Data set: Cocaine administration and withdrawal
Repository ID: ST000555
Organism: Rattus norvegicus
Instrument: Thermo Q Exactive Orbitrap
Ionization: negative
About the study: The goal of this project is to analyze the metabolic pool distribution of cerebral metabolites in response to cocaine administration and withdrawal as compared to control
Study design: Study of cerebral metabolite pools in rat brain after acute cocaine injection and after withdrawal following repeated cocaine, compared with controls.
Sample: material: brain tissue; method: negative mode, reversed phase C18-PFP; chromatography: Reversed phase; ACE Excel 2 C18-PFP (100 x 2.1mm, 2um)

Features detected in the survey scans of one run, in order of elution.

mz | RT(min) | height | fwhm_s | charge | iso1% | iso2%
528.9 | 6.06 | 5.7e3 | 3 | - | - | -
755.5 | 6.06 | 5.7e3 | 6 | - | - | -
902.3 | 6.06 | 3.5e4 | 6 | - | - | -
329.3 | 6.06 | 3.3e4 | 3 | - | - | -
980.2 | 6.06 | 2.8e4 | 7 | - | - | -
807.4 | 6.06 | 2.3e4 | 3 | 1 | 52 | -
884.7 | 6.06 | 1.4e4 | 5 | - | - | -
838.4 | 6.06 | 1.4e4 | 2 | 1 | 54 | -
728.6 | 6.06 | 1.4e4 | 18 | 1 | 61 | -
921.9 | 6.06 | 1.3e4 | 4 | - | - | -
973.2 | 6.06 | 1.1e4 | 8 | - | - | -
777.8 | 6.06 | 1.0e4 | 6 | - | - | -
434.8 | 6.06 | 8.8e3 | 3 | - | - | -
880.6 | 6.06 | 8.7e3 | 4 | - | - | -
298.3 | 6.06 | 6.5e3 | 7 | - | - | -
181.0 | 6.06 | 6.4e3 | 9 | - | - | -
201.1 | 6.06 | 6.2e3 | 8 | - | - | -
416.2 | 6.06 | 6.1e3 | 9 | - | - | -
997.4 | 6.06 | 5.7e3 | 4 | - | - | -
882.9 | 6.07 | 1.2e4 | 4 | - | - | -
933.5 | 6.07 | 1.1e4 | 13 | - | - | -
984.2 | 6.07 | 9.3e3 | 7 | - | - | -
942.4 | 6.07 | 9.2e3 | 5 | - | - | -
111.3 | 6.07 | 8.3e3 | 4 | - | - | -
507.5 | 6.07 | 7.3e3 | 10 | - | - | -
826.4 | 6.07 | 7.1e3 | 10 | - | - | -
416.5 | 6.07 | 6.8e3 | 5 | - | - | -
451.5 | 6.07 | 6.2e3 | 8 | - | - | -
682.3 | 6.07 | 5.7e3 | 9 | - | - | -
203.1 | 6.07 | 5.7e3 | 9 | - | - | -
912.3 | 6.08 | 2.0e4 | 22 | - | - | -
954.1 | 6.08 | 1.7e4 | 6 | - | - | -
534.6 | 6.08 | 1.6e4 | 4 | - | - | -
782.3 | 6.08 | 1.6e4 | 3 | - | - | -
802.0 | 6.08 | 1.5e4 | 6 | - | - | -
267.3 | 6.08 | 1.4e4 | 3 | - | - | -
841.9 | 6.08 | 1.2e4 | 5 | 1 | 64 | -
854.8 | 6.08 | 8.0e3 | 5 | - | - | -
738.6 | 6.08 | 7.8e3 | 7 | - | - | -
356.8 | 6.08 | 6.8e3 | 6 | - | - | -
